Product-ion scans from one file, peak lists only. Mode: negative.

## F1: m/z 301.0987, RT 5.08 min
  301.0980; 100
  286.0749; 47

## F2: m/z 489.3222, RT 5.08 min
  489.3222; 100

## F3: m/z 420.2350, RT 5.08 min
  420.2351; 100

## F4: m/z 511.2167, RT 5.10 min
  511.2169; 29
  510.2135; 100

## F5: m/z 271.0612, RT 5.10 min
  271.0612; 100

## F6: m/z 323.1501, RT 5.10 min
  323.1502; 100

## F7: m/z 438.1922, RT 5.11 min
  438.1922; 100

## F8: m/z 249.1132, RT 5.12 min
  249.1132; 100

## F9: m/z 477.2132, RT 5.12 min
  477.2131; 100

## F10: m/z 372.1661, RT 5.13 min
  372.1662; 100

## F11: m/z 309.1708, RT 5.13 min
  309.1709; 100

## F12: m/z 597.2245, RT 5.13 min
  597.2245; 100

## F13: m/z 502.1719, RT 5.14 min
  502.1715; 4
  456.1749; 2
  202.0788; 5
  61.9885; 100

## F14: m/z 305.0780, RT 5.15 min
  305.0780; 100

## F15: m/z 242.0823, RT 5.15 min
  242.0823; 100

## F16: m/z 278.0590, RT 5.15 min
  278.0590; 100

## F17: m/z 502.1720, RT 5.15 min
  502.1720; 100
  487.1879; 3
  486.1851; 17
  485.1817; 58

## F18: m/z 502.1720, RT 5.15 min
  502.1745; 4
  456.1741; 3
  202.0788; 6
  61.9884; 100

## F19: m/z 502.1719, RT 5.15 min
  502.1740; 3
  456.1748; 2
  202.0788; 5
  61.9885; 100

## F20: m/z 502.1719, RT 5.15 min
  456.1753; 3
  202.0788; 4
  61.9884; 100

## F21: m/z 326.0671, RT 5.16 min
  326.0671; 100

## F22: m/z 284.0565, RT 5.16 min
  284.0565; 100

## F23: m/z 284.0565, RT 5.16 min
  284.0568; 100
  202.0788; 3

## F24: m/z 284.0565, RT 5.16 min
  284.0568; 100

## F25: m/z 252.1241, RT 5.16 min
  252.1241; 100
  251.1286; 15

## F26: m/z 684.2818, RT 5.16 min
  684.2818; 100

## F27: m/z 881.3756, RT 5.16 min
  881.3755; 100

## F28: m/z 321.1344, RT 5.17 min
  321.1344; 100

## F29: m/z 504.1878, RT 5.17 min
  441.1912; 12
  397.2019; 47
  202.0788; 15
  61.9884; 100

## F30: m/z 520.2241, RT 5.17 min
  520.2242; 100
